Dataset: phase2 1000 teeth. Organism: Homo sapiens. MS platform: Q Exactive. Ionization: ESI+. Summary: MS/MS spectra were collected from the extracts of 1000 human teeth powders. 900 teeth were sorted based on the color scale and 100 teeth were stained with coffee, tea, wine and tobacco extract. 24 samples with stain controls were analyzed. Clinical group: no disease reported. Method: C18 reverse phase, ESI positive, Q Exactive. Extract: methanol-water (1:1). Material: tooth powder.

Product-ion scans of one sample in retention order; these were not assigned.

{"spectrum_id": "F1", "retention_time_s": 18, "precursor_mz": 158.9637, "data": [[90.976, 100], [99.091, 4], [100.075, 36], [142.097, 5]]}

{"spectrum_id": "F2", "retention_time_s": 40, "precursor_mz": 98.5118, "data": [[77.999, 10], [81.033, 7], [87.004, 100], [90.948, 14], [96.009, 8]]}

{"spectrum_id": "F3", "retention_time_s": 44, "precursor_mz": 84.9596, "data": [[84.960, 100], [85.028, 8], [85.040, 14], [85.047, 6], [85.065, 6], [85.076, 14]]}

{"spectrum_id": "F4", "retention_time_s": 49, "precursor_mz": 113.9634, "data": [[79.054, 2], [85.065, 2], [86.060, 14], [86.096, 3], [90.948, 100], [91.057, 12], [96.044, 2], [96.080, 3], [97.028, 2], [108.958, 26], [113.963, 34]]}

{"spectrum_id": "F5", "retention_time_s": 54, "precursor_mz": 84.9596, "data": [[84.960, 100], [85.028, 8], [85.040, 12], [85.048, 4], [85.065, 3], [85.076, 12]]}

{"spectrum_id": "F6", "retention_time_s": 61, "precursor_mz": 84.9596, "data": [[84.960, 100], [85.028, 7], [85.040, 13], [85.048, 4], [85.076, 21]]}

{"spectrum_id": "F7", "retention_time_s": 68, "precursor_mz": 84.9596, "data": [[84.960, 100], [85.028, 6], [85.040, 10], [85.048, 4], [85.065, 4], [85.076, 10]]}

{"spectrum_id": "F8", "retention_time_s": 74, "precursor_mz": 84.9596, "data": [[82.118, 1], [84.960, 100]]}

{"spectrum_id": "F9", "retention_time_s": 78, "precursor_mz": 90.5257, "data": [[79.018, 100], [88.023, 43]]}

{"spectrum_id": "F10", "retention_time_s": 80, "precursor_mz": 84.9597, "data": [[84.960, 100], [85.028, 7], [85.040, 9], [85.047, 5], [85.076, 47]]}

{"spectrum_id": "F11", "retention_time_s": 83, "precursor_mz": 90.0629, "data": [[79.018, 100], [87.004, 24], [87.009, 3], [88.023, 37], [90.063, 4]]}

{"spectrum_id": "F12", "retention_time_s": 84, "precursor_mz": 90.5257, "data": [[79.018, 100], [88.004, 10], [88.023, 32]]}

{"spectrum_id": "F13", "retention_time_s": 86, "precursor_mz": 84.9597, "data": [[75.999, 1], [84.960, 100]]}

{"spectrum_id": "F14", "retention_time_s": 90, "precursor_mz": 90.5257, "data": [[79.018, 100], [88.023, 49]]}

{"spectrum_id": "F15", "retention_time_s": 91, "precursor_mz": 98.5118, "data": [[77.999, 8], [87.004, 100], [90.948, 13], [96.009, 9]]}

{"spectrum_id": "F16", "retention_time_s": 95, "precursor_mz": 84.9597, "data": [[84.960, 100], [85.029, 7], [85.040, 12], [85.048, 4], [85.065, 2], [85.076, 11]]}

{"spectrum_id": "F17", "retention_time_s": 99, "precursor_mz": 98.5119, "data": [[77.999, 9], [87.004, 100], [90.948, 14], [96.009, 8]]}

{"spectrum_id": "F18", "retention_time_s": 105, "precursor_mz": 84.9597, "data": [[84.960, 100], [85.028, 9], [85.040, 13], [85.048, 5], [85.065, 2], [85.076, 13]]}

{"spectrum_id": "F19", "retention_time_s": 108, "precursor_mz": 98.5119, "data": [[77.999, 9], [87.004, 100], [90.948, 14], [96.009, 9]]}

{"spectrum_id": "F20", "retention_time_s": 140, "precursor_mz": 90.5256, "data": [[77.888, 3], [79.018, 100], [88.023, 44]]}

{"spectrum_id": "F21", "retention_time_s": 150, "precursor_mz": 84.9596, "data": [[75.024, 1], [84.960, 100]]}

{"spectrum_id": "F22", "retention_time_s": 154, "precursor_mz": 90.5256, "data": [[79.018, 100], [88.004, 5], [88.023, 36]]}

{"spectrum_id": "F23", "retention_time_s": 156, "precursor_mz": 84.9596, "data": [[77.037, 1], [84.960, 100]]}

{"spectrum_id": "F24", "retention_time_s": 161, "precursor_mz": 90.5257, "data": [[79.018, 100], [88.023, 42]]}

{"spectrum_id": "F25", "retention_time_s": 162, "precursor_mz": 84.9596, "data": [[84.905, 1], [84.960, 100], [85.028, 6], [85.040, 14], [85.048, 2], [85.065, 3], [85.076, 11]]}

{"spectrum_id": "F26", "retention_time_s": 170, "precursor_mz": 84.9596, "data": [[84.960, 100], [85.028, 3], [85.040, 13], [85.065, 3], [85.076, 12]]}

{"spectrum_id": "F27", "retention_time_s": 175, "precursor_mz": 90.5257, "data": [[79.018, 100], [88.023, 44]]}

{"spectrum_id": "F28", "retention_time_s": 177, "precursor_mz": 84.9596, "data": [[84.960, 100], [85.028, 3], [85.040, 11], [85.065, 6], [85.076, 11]]}

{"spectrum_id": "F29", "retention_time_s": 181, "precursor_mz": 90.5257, "data": [[79.018, 100], [88.023, 54]]}

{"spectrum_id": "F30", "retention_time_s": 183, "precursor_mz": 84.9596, "data": [[84.960, 100], [85.028, 3], [85.040, 10], [85.048, 3], [85.065, 3], [85.076, 14], [85.084, 3]]}

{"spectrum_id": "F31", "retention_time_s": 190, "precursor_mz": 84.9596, "data": [[80.007, 1], [84.960, 100]]}

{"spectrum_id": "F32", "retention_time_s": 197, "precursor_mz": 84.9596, "data": [[84.960, 100], [85.028, 3], [85.040, 14], [85.065, 2], [85.076, 10]]}

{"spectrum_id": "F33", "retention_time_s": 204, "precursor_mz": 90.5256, "data": [[79.018, 100], [88.023, 44]]}

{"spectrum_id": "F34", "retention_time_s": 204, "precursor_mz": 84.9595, "data": [[84.960, 100], [85.028, 2], [85.040, 14], [85.065, 2], [85.076, 12]]}

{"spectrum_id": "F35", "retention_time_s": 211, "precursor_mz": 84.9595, "data": [[84.960, 100], [85.040, 17], [85.065, 2], [85.076, 13], [85.084, 2]]}

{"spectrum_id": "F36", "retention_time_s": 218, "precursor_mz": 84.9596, "data": [[84.960, 100], [85.028, 4], [85.040, 18], [85.065, 2], [85.076, 13]]}

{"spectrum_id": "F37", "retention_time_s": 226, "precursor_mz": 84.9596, "data": [[84.960, 100], [85.028, 9], [85.040, 20], [85.047, 7], [85.065, 4], [85.076, 21]]}

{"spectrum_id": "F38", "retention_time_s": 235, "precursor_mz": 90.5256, "data": [[79.018, 100], [88.023, 53]]}

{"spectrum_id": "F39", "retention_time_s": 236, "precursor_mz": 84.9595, "data": [[84.960, 100], [85.028, 11], [85.040, 30], [85.048, 5], [85.076, 42]]}

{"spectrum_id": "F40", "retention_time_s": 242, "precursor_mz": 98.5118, "data": [[77.999, 5], [81.045, 8], [81.070, 5], [82.065, 4], [87.004, 100], [90.947, 11], [96.009, 9]]}

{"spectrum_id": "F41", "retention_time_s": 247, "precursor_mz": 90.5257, "data": [[79.018, 100], [88.023, 47]]}

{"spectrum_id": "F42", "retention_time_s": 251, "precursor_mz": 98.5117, "data": [[77.999, 5], [81.016, 5], [81.045, 9], [87.004, 100], [90.948, 17], [96.009, 9]]}

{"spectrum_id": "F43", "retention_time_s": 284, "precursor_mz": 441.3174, "data": [[92.026, 100], [93.023, 2], [93.029, 18], [94.023, 54], [95.026, 8], [169.041, 3], [170.045, 2], [176.115, 3], [183.057, 5], [184.060, 4], [185.054, 3], [186.057, 2], [267.150, 12], [268.154, 36], [269.147, 6], [270.151, 18], [312.179, 4], [441.315, 3]]}

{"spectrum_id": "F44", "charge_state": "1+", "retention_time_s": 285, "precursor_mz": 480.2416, "data": [[91.054, 44], [116.107, 2], [301.111, 1], [352.203, 13], [388.180, 29], [444.265, 2], [480.242, 100]]}

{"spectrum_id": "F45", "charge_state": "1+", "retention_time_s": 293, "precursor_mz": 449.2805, "data": [[91.054, 26], [92.057, 9], [116.107, 1], [269.147, 1], [270.150, 1], [356.216, 9], [357.219, 27], [449.282, 100]]}

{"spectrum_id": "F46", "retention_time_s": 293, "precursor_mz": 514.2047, "data": [[91.054, 51], [335.072, 3], [386.165, 7], [422.140, 35], [478.213, 2], [514.202, 100]]}

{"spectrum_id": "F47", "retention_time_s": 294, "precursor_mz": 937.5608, "data": [[91.054, 12], [354.219, 22], [446.281, 100]]}

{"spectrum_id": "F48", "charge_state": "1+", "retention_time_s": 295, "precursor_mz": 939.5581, "data": [[91.054, 23], [354.219, 21], [355.221, 4], [356.216, 18], [446.281, 100], [447.284, 25], [448.279, 94]]}

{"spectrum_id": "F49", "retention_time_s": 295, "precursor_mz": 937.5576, "data": [[91.054, 12], [354.219, 21], [446.281, 100]]}

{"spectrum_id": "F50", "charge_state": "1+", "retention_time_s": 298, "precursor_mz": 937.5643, "data": [[91.054, 11], [354.219, 20], [446.281, 100]]}

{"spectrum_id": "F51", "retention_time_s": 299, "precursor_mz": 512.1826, "data": [[89.059, 1], [91.054, 35], [116.107, 2], [133.085, 2], [297.079, 1], [348.171, 1], [384.148, 35], [386.165, 4], [420.124, 5], [476.211, 31], [512.187, 100]]}

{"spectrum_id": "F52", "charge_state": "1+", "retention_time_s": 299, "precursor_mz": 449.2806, "data": [[91.054, 24], [92.057, 9], [116.107, 1], [269.147, 1], [270.150, 1], [356.216, 9], [357.219, 28], [449.282, 100]]}

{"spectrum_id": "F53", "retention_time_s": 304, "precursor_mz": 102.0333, "data": [[79.018, 100], [84.044, 39], [85.028, 13], [88.023, 41]]}

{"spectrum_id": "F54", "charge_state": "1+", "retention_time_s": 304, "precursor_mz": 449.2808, "data": [[91.054, 23], [92.057, 9], [269.147, 1], [270.150, 1], [337.155, 1], [356.216, 9], [357.219, 27], [449.282, 100]]}

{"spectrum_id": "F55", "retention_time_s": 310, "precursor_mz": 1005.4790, "data": [[91.054, 12], [388.180, 23], [480.242, 100]]}

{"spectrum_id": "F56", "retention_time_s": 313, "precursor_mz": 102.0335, "data": [[79.018, 100], [84.044, 46], [85.028, 13], [88.023, 43]]}

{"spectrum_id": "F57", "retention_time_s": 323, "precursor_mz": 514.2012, "data": [[91.054, 18], [116.107, 2], [125.015, 96], [134.096, 2], [301.113, 4], [354.219, 7], [386.165, 7], [388.180, 100], [422.138, 4], [478.223, 5], [514.197, 98]]}

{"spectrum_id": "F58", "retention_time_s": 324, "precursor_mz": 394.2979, "data": [[184.206, 4], [322.346, 57], [335.166, 4], [358.323, 82], [394.300, 100]]}

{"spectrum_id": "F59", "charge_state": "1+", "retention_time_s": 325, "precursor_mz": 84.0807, "data": [[76.067, 6], [84.081, 100]]}

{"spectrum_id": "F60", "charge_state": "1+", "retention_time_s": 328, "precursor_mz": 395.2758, "data": [[81.070, 1], [83.085, 1], [95.085, 1], [323.349, 10], [335.127, 1], [359.326, 21], [377.174, 1], [395.272, 100]]}

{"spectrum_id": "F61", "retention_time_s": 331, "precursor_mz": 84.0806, "data": [[84.044, 100], [84.056, 14], [84.081, 52]]}

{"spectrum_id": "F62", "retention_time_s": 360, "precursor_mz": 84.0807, "data": [[84.044, 100], [84.056, 16], [84.081, 61]]}

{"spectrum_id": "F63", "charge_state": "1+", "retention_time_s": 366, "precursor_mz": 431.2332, "data": [[263.046, 82], [319.109, 77], [375.172, 100], [431.234, 3]]}

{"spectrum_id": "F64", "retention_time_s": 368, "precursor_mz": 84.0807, "data": [[84.044, 100], [84.055, 26], [84.064, 14], [84.081, 64]]}

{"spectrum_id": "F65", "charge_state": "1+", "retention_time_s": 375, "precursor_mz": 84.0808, "data": [[84.044, 100], [84.056, 20], [84.064, 16], [84.081, 76]]}

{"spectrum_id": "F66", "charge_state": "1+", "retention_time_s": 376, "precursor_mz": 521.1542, "data": [[85.101, 3], [117.054, 47], [118.058, 9], [146.072, 3], [153.046, 9], [155.026, 3], [181.041, 6], [217.018, 53], [217.039, 3], [219.015, 100], [281.166, 9], [282.169, 17], [307.109, 6], [308.112, 6], [310.198, 3], [363.171, 7], [364.175, 9], [420.237, 3]]}

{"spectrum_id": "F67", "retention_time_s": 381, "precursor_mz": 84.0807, "data": [[77.917, 5], [84.081, 100]]}

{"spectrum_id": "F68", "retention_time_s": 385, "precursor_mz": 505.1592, "data": [[217.018, 3], [219.015, 6], [263.046, 17], [264.049, 14], [319.109, 26], [320.112, 36], [375.172, 41], [376.175, 100], [431.234, 10], [432.237, 54], [488.300, 40]]}

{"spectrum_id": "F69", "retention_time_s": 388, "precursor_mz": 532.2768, "data": [[91.054, 3], [119.085, 100], [120.089, 36], [133.065, 15], [134.068, 6], [263.046, 5], [319.109, 12], [375.171, 30], [431.234, 13], [487.296, 9]]}

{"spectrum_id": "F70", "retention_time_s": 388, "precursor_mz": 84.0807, "data": [[84.044, 100], [84.056, 43], [84.064, 21], [84.081, 91]]}

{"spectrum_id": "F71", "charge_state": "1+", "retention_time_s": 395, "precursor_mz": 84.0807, "data": [[84.044, 100], [84.056, 38], [84.064, 19], [84.081, 92]]}

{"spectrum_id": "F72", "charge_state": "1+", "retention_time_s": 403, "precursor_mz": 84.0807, "data": [[84.044, 80], [84.055, 37], [84.064, 23], [84.081, 100]]}

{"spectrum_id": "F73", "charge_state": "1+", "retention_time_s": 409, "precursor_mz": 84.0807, "data": [[84.044, 81], [84.055, 46], [84.063, 32], [84.081, 100]]}

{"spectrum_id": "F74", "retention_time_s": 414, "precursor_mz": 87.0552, "data": [[87.055, 100], [87.063, 23], [87.092, 11]]}
